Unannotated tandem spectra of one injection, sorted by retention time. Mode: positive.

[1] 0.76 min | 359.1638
(265.1183,0.111)
(262.1520,0.059)
(245.1230,0.086)
(220.0981,0.054)
(175.1192,0.092)
(158.0947,0.071)
(137.0795,0.083)
(136.0754,1.000)
(119.0492,0.129)
(91.0554,0.064)

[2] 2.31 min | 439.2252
(396.1530,0.295)
(356.1447,0.328)
(354.1701,0.324)
(267.1096,0.275)
(227.1032,0.391)
(221.1014,0.268)
(215.1384,1.000)
(199.1074,0.344)
(143.1187,0.422)
(110.0712,0.946)

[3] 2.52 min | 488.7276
(458.2352,0.148)
(343.2085,0.236)
(288.0826,0.132)
(276.1352,0.099)
(255.1446,0.310)
(191.1178,0.097)
(177.1021,0.159)
(175.1186,0.116)
(121.0840,0.080)
(120.0807,1.000)

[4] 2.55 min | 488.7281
(458.2374,0.140)
(359.1241,0.067)
(343.2081,0.234)
(276.1338,0.077)
(272.1718,0.077)
(255.1440,0.209)
(177.1014,0.131)
(175.1183,0.102)
(121.0830,0.091)
(120.0797,1.000)

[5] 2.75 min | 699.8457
(699.8461,0.493)
(612.2687,0.040)
(357.2506,0.052)
(318.1311,0.039)
(300.1180,0.042)
(253.0917,0.047)
(230.1577,0.123)
(229.1546,1.000)
(129.1017,0.283)
(110.0688,0.049)

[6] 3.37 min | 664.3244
(521.2805,0.142)
(520.2751,0.521)
(355.1978,0.174)
(346.1257,0.164)
(328.1144,0.162)
(245.0756,0.118)
(226.1534,0.416)
(201.1229,0.175)
(173.1279,1.000)
(129.1010,0.246)

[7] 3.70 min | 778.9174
(498.2564,0.355)
(487.3003,0.254)
(477.7698,0.351)
(403.1814,0.522)
(385.1719,1.000)
(316.1492,0.426)
(298.1390,0.619)
(288.1549,0.334)
(203.0680,0.352)
(86.0969,0.337)

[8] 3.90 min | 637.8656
(344.1821,0.173)
(326.2432,0.428)
(256.1413,0.129)
(228.1782,0.134)
(227.1744,1.000)
(213.1575,0.131)
(199.1804,0.731)
(199.1474,0.117)
(136.0748,0.231)
(86.0971,0.145)

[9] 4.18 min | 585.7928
(343.1641,1.000)
(300.1196,0.268)
(286.1782,0.088)
(229.1562,0.207)
(201.1219,0.106)
(187.0699,0.084)
(185.0927,0.131)
(159.0923,0.097)
(155.0800,0.098)
(86.0972,0.098)

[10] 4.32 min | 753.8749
(741.8718,0.067)
(523.7310,0.055)
(330.2030,0.056)
(263.1328,0.059)
(251.1529,0.058)
(227.1092,0.056)
(218.1198,0.136)
(217.1180,1.000)
(169.0956,0.075)
(86.0965,0.077)

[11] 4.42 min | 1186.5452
(1186.5503,1.000)
(1055.4432,0.328)
(908.3822,0.491)
(780.3239,0.415)
(762.3125,0.304)
(709.2778,0.302)
(691.2750,0.235)
(562.2211,0.246)
(407.2269,0.298)
(362.0994,0.223)

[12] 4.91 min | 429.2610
(429.2615,1.000)
(353.2491,0.030)

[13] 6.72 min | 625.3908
(625.3926,0.131)
(623.0311,0.240)
(622.0285,1.000)
(558.0163,0.043)
(540.0066,0.126)
(477.9900,0.047)
(475.9919,0.033)
(455.9893,0.029)
(415.9704,0.026)
(393.9713,0.029)

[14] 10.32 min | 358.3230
(344.3068,0.045)
(343.2990,0.177)
(273.2225,0.120)
(233.1914,0.062)
(220.1775,0.153)
(219.1737,1.000)
(217.1586,0.077)
(205.1576,0.089)
(203.1432,0.132)
(115.9633,0.056)

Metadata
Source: Mus musculus
Mass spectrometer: impact
Study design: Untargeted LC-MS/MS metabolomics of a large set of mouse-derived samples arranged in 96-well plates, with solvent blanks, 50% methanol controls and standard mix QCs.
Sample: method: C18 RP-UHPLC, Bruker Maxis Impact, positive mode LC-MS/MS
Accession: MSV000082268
